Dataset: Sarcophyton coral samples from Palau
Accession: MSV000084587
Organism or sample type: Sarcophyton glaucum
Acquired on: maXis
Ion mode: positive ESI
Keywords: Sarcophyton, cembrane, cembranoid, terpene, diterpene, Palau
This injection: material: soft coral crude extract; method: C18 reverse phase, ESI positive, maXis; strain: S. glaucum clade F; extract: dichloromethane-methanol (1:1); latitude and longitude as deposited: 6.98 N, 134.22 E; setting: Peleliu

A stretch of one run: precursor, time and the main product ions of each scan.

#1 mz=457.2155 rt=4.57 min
mz <- c(161.077, 175.094, 207.083, 337.168, 338.171, 395.173, 397.192, 398.196, 399.200, 455.195, 457.215)
intensity <- c(3, 3, 2, 27, 4, 3, 59, 19, 5, 3, 100)

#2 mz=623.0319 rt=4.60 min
mz <- c(289.932, 331.943, 351.952, 353.945, 393.963, 413.970, 415.967, 455.984, 457.978, 475.990, 477.986, 540.004, 541.005, 558.015, 623.032)
intensity <- c(5, 8, 5, 4, 17, 10, 10, 16, 5, 16, 30, 82, 10, 28, 100)

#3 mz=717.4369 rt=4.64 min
mz <- c(135.094, 253.181, 299.189, 339.184, 340.187, 341.199, 342.203, 343.214, 397.192, 398.196, 399.207, 400.211, 579.382)
intensity <- c(4, 4, 14, 38, 8, 100, 23, 11, 17, 5, 53, 14, 5)

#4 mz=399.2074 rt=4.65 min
mz <- c(93.041, 105.044, 133.079, 145.080, 157.081, 337.167, 339.184, 340.187, 341.197, 397.190, 399.207)
intensity <- c(3, 3, 3, 4, 3, 9, 65, 12, 12, 11, 100)

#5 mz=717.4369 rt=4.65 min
mz <- c(337.169, 339.184, 341.200, 342.203, 355.180, 375.177, 393.188, 397.192, 398.195, 399.208, 400.211, 401.220)
intensity <- c(4, 17, 100, 23, 5, 4, 4, 25, 8, 54, 14, 6)

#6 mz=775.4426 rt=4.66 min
mz <- c(300.280, 337.171, 339.185, 341.202, 355.179, 357.166, 373.188, 375.179, 393.188, 397.192, 398.193, 399.208, 400.211, 401.226, 403.173, 427.205, 443.236, 445.252, 446.256, 447.236, 457.214, 458.221)
intensity <- c(5, 8, 12, 10, 6, 6, 8, 11, 9, 60, 16, 100, 23, 8, 12, 9, 9, 23, 6, 5, 26, 7)

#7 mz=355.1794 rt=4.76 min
mz <- c(107.058, 121.076, 131.062, 133.079, 141.001, 143.064, 145.078, 147.094, 149.111, 155.063, 157.081, 159.096, 165.070, 171.096, 180.073, 185.114, 197.115, 203.090, 327.220, 339.183, 340.186, 355.180)
intensity <- c(4, 3, 2, 5, 3, 3, 4, 3, 2, 3, 3, 3, 3, 3, 2, 3, 3, 3, 3, 10, 2, 100)

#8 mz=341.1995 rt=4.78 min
mz <- c(93.042, 105.043, 107.058, 119.062, 129.047, 133.078, 135.095, 141.001, 143.061, 145.079, 157.080, 159.062, 159.095, 169.082, 171.095, 185.115, 209.117, 323.192, 325.203, 326.207, 339.182, 341.199)
intensity <- c(2, 1, 2, 3, 1, 1, 2, 1, 1, 2, 1, 1, 1, 1, 1, 1, 1, 2, 7, 1, 12, 100)

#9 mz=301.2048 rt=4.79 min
mz <- c(93.042, 105.043, 107.060, 119.061, 121.077, 131.062, 133.078, 143.063, 145.079, 147.095, 149.074, 157.080, 159.096, 161.076, 163.092, 169.081, 171.097, 173.113, 175.092, 183.098, 197.115, 301.206)
intensity <- c(50, 79, 71, 77, 52, 53, 81, 70, 100, 54, 44, 68, 90, 68, 39, 42, 60, 47, 47, 44, 39, 81)

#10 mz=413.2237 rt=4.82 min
mz <- c(95.058, 107.059, 119.060, 121.076, 133.078, 143.063, 145.080, 157.080, 159.097, 173.112, 185.114, 197.115, 215.127, 309.169, 321.173, 335.152, 353.164, 353.199, 354.168, 354.199, 381.197, 413.223)
intensity <- c(1, 2, 1, 1, 2, 2, 2, 2, 2, 2, 1, 4, 2, 1, 5, 1, 34, 11, 7, 3, 7, 100)

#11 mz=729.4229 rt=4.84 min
mz <- c(353.164, 413.188, 414.192, 415.200)
intensity <- c(11, 100, 26, 8)

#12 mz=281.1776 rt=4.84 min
mz <- c(105.044, 133.078, 145.079, 155.065, 157.079, 159.097, 169.081, 171.097, 183.097, 195.099, 197.115, 209.114, 211.094, 221.116, 223.131, 224.103, 225.112, 239.128, 251.130, 253.181, 266.153, 281.177)
intensity <- c(32, 40, 36, 32, 39, 35, 52, 28, 42, 39, 54, 26, 45, 31, 29, 30, 44, 46, 30, 31, 27, 100)

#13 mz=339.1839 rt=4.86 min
mz <- c(95.057, 105.044, 107.059, 109.074, 119.061, 131.065, 133.077, 135.056, 135.095, 143.064, 145.079, 147.060, 147.093, 157.079, 161.077, 173.113, 175.088, 185.115, 261.065, 323.188, 337.167, 339.183)
intensity <- c(5, 9, 9, 5, 10, 3, 5, 6, 4, 7, 6, 3, 5, 4, 3, 5, 4, 4, 3, 4, 17, 100)

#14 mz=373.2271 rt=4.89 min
mz <- c(81.041, 105.044, 107.060, 109.039, 119.061, 121.075, 133.078, 143.062, 145.079, 159.097, 169.081, 171.098, 173.115, 181.081, 183.100, 204.092, 225.148, 269.178, 271.229, 371.175, 371.212, 373.227)
intensity <- c(2, 2, 2, 2, 2, 2, 2, 2, 4, 2, 2, 2, 2, 2, 1, 2, 2, 1, 2, 5, 12, 100)

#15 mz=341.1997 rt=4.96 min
mz <- c(81.042, 93.042, 95.059, 105.043, 107.059, 119.060, 131.063, 133.078, 143.063, 145.078, 149.075, 157.080, 159.096, 171.096, 173.111, 183.100, 185.115, 197.116, 199.135, 325.203, 339.183, 341.199)
intensity <- c(1, 2, 2, 2, 2, 2, 2, 2, 2, 2, 2, 2, 2, 2, 1, 2, 2, 2, 1, 4, 7, 100)

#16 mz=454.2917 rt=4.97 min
mz <- c(108.028, 152.047, 290.245, 319.251, 374.296, 390.291, 391.294, 392.304, 439.268, 454.292)
intensity <- c(5, 9, 4, 8, 12, 100, 26, 9, 5, 64)

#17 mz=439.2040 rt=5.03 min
mz <- c(105.042, 131.063, 133.079, 143.065, 145.079, 157.080, 159.096, 181.082, 183.098, 185.113, 209.116, 251.166, 319.156, 361.153, 363.153, 377.202, 378.206, 379.179, 380.184, 381.193, 437.223, 439.203)
intensity <- c(7, 7, 6, 8, 5, 10, 6, 6, 7, 7, 9, 7, 10, 12, 6, 39, 12, 100, 25, 14, 28, 53)

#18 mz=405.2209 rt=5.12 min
mz <- c(119.061, 133.078, 143.064, 145.078, 149.074, 155.064, 157.081, 159.097, 169.080, 171.096, 183.097, 185.114, 187.093, 197.116, 215.091, 239.165, 249.149, 257.176, 267.161, 285.172, 295.160, 313.170)
intensity <- c(29, 41, 44, 41, 31, 40, 35, 31, 40, 33, 37, 41, 31, 45, 30, 100, 26, 59, 59, 65, 51, 54)

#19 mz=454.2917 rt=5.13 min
mz <- c(152.049, 178.112, 191.122, 236.150, 319.251, 390.292, 391.294, 392.299, 397.192, 439.274, 454.291)
intensity <- c(5, 6, 5, 4, 10, 100, 29, 5, 4, 5, 69)

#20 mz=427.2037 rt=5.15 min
mz <- c(335.153, 367.180, 368.183, 427.203)
intensity <- c(4, 100, 23, 54)

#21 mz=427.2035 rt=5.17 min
mz <- c(367.180, 368.183, 427.204)
intensity <- c(100, 24, 72)

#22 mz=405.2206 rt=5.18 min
mz <- c(131.062, 133.077, 143.063, 145.079, 149.074, 155.064, 157.080, 169.081, 171.097, 181.083, 183.098, 185.113, 187.094, 197.114, 211.096, 239.165, 249.149, 257.176, 267.161, 285.173, 295.158, 313.169)
intensity <- c(31, 25, 30, 29, 23, 31, 32, 36, 23, 24, 67, 30, 24, 45, 23, 100, 23, 25, 82, 56, 71, 43)

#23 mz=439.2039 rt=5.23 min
mz <- c(119.061, 131.062, 143.063, 145.078, 155.064, 157.080, 159.096, 169.081, 171.098, 181.082, 183.098, 185.114, 195.098, 197.115, 209.116, 211.130, 251.165, 269.177, 379.180, 381.196, 397.191, 439.203)
intensity <- c(19, 23, 25, 38, 21, 26, 27, 30, 29, 25, 36, 24, 31, 36, 31, 23, 34, 18, 74, 19, 53, 100)

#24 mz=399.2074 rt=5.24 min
mz <- c(95.056, 107.059, 117.045, 119.061, 133.077, 135.057, 143.063, 145.079, 147.057, 147.094, 157.081, 159.096, 163.055, 173.112, 337.167, 338.171, 339.181, 340.185, 341.205, 359.246, 397.192, 399.207)
intensity <- c(1, 1, 1, 1, 1, 2, 1, 1, 1, 1, 1, 1, 1, 1, 14, 3, 4, 1, 1, 1, 5, 100)

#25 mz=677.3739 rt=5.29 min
mz <- c(299.187, 327.220, 328.225, 339.182, 341.198, 343.214, 355.181, 357.194, 357.230, 359.209, 359.246, 361.188, 361.224, 371.210, 373.193, 373.223, 379.175, 515.318, 657.418, 674.410, 675.424, 677.374)
intensity <- c(6, 41, 14, 9, 14, 19, 12, 15, 8, 13, 10, 7, 6, 30, 16, 14, 6, 10, 8, 32, 52, 100)

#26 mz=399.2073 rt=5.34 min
mz <- c(337.168, 339.184, 340.187, 397.192, 399.207)
intensity <- c(3, 24, 5, 9, 100)

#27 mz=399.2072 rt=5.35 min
mz <- c(339.184, 340.188, 397.192, 399.207)
intensity <- c(25, 5, 3, 100)

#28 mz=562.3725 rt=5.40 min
mz <- c(104.080, 105.084, 132.078, 562.372)
intensity <- c(60, 3, 19, 100)

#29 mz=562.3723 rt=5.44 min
mz <- c(104.080, 105.084, 132.079, 562.372)
intensity <- c(55, 3, 16, 100)

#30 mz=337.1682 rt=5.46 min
mz <- c(81.039, 93.041, 95.057, 105.045, 107.060, 109.075, 119.060, 121.079, 133.078, 141.001, 143.064, 145.078, 155.064, 157.077, 159.096, 161.112, 171.096, 173.114, 187.130, 195.100, 209.080, 337.168)
intensity <- c(4, 5, 5, 6, 5, 6, 7, 5, 7, 6, 7, 15, 5, 5, 7, 5, 5, 6, 4, 5, 4, 100)

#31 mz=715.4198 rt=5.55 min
mz <- c(145.079, 157.080, 159.096, 171.097, 173.113, 183.097, 197.115, 211.131, 243.124, 253.181, 254.185, 281.178, 299.189, 300.194, 339.183, 355.179, 355.215, 359.212, 381.196, 399.208, 400.211, 715.420)
intensity <- c(4, 3, 4, 3, 3, 3, 6, 4, 3, 23, 5, 8, 20, 3, 5, 7, 6, 5, 7, 21, 6, 100)

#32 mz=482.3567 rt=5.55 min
mz <- c(86.067, 104.080, 105.084, 124.976, 166.043, 184.055, 185.058, 482.356)
intensity <- c(11, 100, 7, 24, 5, 89, 5, 58)

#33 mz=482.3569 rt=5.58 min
mz <- c(86.068, 104.080, 105.084, 124.976, 166.043, 184.054, 185.058, 482.356)
intensity <- c(12, 100, 7, 26, 6, 93, 6, 58)

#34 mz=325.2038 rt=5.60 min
mz <- c(105.043, 119.060, 121.075, 133.078, 145.079, 147.096, 159.096, 171.074, 171.097, 180.080, 189.087, 207.074, 226.073, 233.086, 241.101, 243.086, 248.109, 249.087, 264.094, 269.212, 294.118, 325.203)
intensity <- c(27, 26, 16, 22, 16, 27, 21, 14, 16, 31, 22, 15, 15, 14, 18, 15, 18, 23, 14, 14, 18, 100)

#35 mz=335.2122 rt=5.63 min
mz <- c(137.073, 165.071, 166.074)
intensity <- c(11, 100, 10)

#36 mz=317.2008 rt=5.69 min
mz <- c(93.042, 105.043, 107.059, 119.061, 121.077, 131.062, 133.078, 143.063, 145.079, 147.095, 155.064, 157.080, 159.096, 161.075, 163.091, 169.081, 171.097, 173.113, 175.092, 183.098, 185.114, 317.200)
intensity <- c(58, 82, 77, 92, 49, 81, 84, 72, 100, 70, 62, 95, 82, 63, 59, 49, 64, 53, 56, 51, 59, 66)

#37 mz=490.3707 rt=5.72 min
mz <- c(104.080, 105.084, 132.078, 490.370)
intensity <- c(60, 4, 19, 100)

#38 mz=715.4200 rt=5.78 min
mz <- c(159.096, 253.181, 281.178, 299.188, 321.173, 339.183, 354.151, 355.178, 355.216, 357.195, 358.198, 359.211, 381.196, 382.200, 399.209, 400.211, 655.399, 656.403, 671.365, 713.405, 715.420)
intensity <- c(2, 6, 5, 9, 2, 4, 2, 3, 6, 47, 11, 7, 8, 3, 21, 4, 5, 2, 2, 3, 100)

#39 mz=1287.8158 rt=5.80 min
mz <- c(655.398, 656.401, 657.406)
intensity <- c(100, 43, 11)

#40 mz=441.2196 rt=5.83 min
mz <- c(321.172, 381.196, 382.200)
intensity <- c(12, 100, 24)

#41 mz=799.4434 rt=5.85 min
mz <- c(184.054, 381.197, 382.200, 383.208, 441.220, 442.224)
intensity <- c(8, 100, 23, 5, 61, 16)

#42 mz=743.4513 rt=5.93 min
mz <- c(323.189, 324.191, 381.196, 383.212, 384.216, 385.220)
intensity <- c(19, 4, 7, 100, 26, 4)

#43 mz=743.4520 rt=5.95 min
mz <- c(323.188, 381.197, 383.212, 384.215, 385.222)
intensity <- c(15, 15, 100, 25, 4)

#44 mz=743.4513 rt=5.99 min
mz <- c(323.188, 324.191, 381.196, 383.212, 384.215, 385.219)
intensity <- c(22, 5, 6, 100, 26, 4)

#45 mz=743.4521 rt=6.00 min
mz <- c(323.188, 324.192, 381.196, 383.212, 384.216, 385.220)
intensity <- c(23, 5, 5, 100, 26, 4)

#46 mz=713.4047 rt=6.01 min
mz <- c(339.184, 355.216, 356.169, 397.192, 398.196, 399.202, 713.404)
intensity <- c(9, 8, 4, 100, 25, 5, 67)

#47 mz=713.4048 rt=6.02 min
mz <- c(339.184, 353.201, 355.216, 356.168, 356.219, 383.212, 397.192, 398.196, 399.201, 413.222, 655.396, 711.393, 713.403)
intensity <- c(13, 9, 33, 9, 6, 7, 100, 25, 10, 5, 4, 4, 76)

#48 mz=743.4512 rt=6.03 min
mz <- c(184.054, 323.188, 381.196, 382.200, 383.213, 384.215, 385.227, 387.239, 413.226, 429.256, 741.393)
intensity <- c(32, 14, 24, 7, 100, 18, 16, 5, 7, 5, 6)

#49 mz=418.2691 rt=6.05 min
mz <- c(145.079, 150.067, 171.013, 198.036, 212.054, 218.135, 219.141, 255.197, 286.201, 354.268, 355.271, 403.245, 418.269)
intensity <- c(2, 6, 2, 2, 2, 22, 7, 3, 4, 46, 10, 4, 100)

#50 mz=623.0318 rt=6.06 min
mz <- c(289.931, 331.944, 351.951, 353.949, 393.964, 413.971, 415.967, 455.983, 457.978, 475.990, 477.985, 478.986, 540.004, 541.007, 558.015, 623.031)
intensity <- c(5, 7, 6, 4, 16, 11, 11, 15, 6, 16, 32, 3, 76, 9, 25, 100)

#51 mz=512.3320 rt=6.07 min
mz <- c(71.055, 75.014, 85.072, 88.011, 98.957, 99.090, 106.023, 113.107, 154.989, 167.985, 169.175, 173.001, 185.998, 327.317, 328.319, 407.286, 425.297, 426.301)
intensity <- c(10, 18, 12, 44, 100, 5, 31, 5, 71, 4, 5, 41, 17, 35, 9, 11, 28, 7)

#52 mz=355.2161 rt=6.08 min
mz <- c(91.026, 117.044, 119.056, 121.040, 121.076, 131.062, 135.054, 143.063, 145.078, 147.094, 157.081, 167.064, 181.077, 183.097, 243.123, 254.272, 313.308, 329.172, 353.200, 355.216)
intensity <- c(1, 1, 1, 1, 1, 1, 1, 1, 1, 1, 1, 1, 1, 1, 1, 1, 1, 1, 14, 100)

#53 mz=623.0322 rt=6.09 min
mz <- c(289.930, 331.944, 351.952, 393.963, 413.971, 415.967, 455.984, 457.978, 475.989, 477.986, 540.004, 541.005, 558.015, 623.032)
intensity <- c(5, 9, 6, 17, 10, 9, 15, 5, 15, 26, 80, 7, 25, 100)

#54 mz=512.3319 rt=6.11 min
mz <- c(71.054, 75.013, 85.072, 88.011, 98.957, 99.091, 106.024, 111.091, 141.141, 154.989, 155.159, 173.002, 185.997, 306.304, 324.316, 327.317, 328.319, 338.297, 402.257, 407.285, 425.297, 426.299)
intensity <- c(8, 13, 18, 46, 100, 6, 39, 6, 6, 81, 6, 56, 22, 5, 7, 39, 12, 13, 16, 11, 37, 6)

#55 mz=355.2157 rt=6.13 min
mz <- c(119.061, 129.045, 131.061, 133.041, 143.064, 145.079, 147.095, 155.064, 157.081, 169.081, 173.113, 181.083, 183.098, 197.079, 197.115, 207.100, 225.112, 243.124, 281.178, 285.137, 353.200, 355.215)
intensity <- c(3, 3, 5, 5, 4, 5, 3, 7, 7, 5, 4, 5, 8, 7, 10, 5, 41, 10, 5, 16, 8, 100)

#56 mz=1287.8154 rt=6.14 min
mz <- c(339.184, 655.398, 656.402, 657.406)
intensity <- c(15, 100, 44, 11)

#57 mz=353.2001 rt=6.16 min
mz <- c(93.044, 105.043, 119.061, 120.066, 121.076, 129.043, 131.060, 133.079, 147.094, 157.077, 159.098, 171.097, 173.113, 185.074, 185.116, 194.079, 195.087, 204.089, 227.165, 230.125, 339.146, 353.200)
intensity <- c(2, 2, 2, 1, 2, 1, 2, 1, 1, 1, 2, 2, 2, 1, 1, 2, 1, 1, 1, 1, 1, 100)

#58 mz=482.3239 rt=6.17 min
mz <- c(136.049, 150.068, 220.150, 353.202, 358.300, 359.304, 418.323, 419.327, 422.299, 423.304, 424.304, 480.305, 482.323)
intensity <- c(7, 7, 6, 4, 46, 8, 60, 16, 100, 30, 6, 4, 96)

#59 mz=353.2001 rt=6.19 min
mz <- c(91.025, 105.042, 119.061, 129.048, 131.062, 133.077, 147.094, 157.080, 159.097, 165.069, 171.099, 179.125, 180.128, 183.098, 185.073, 194.076, 195.082, 197.114, 203.085, 337.139, 351.268, 353.200)
intensity <- c(2, 1, 1, 1, 1, 1, 1, 1, 1, 1, 1, 1, 2, 1, 1, 2, 1, 1, 1, 1, 1, 100)

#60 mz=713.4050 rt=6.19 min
mz <- c(337.168, 339.184, 353.200, 354.205, 383.212, 397.192, 398.196, 399.200, 713.405)
intensity <- c(5, 7, 12, 3, 6, 80, 21, 3, 100)
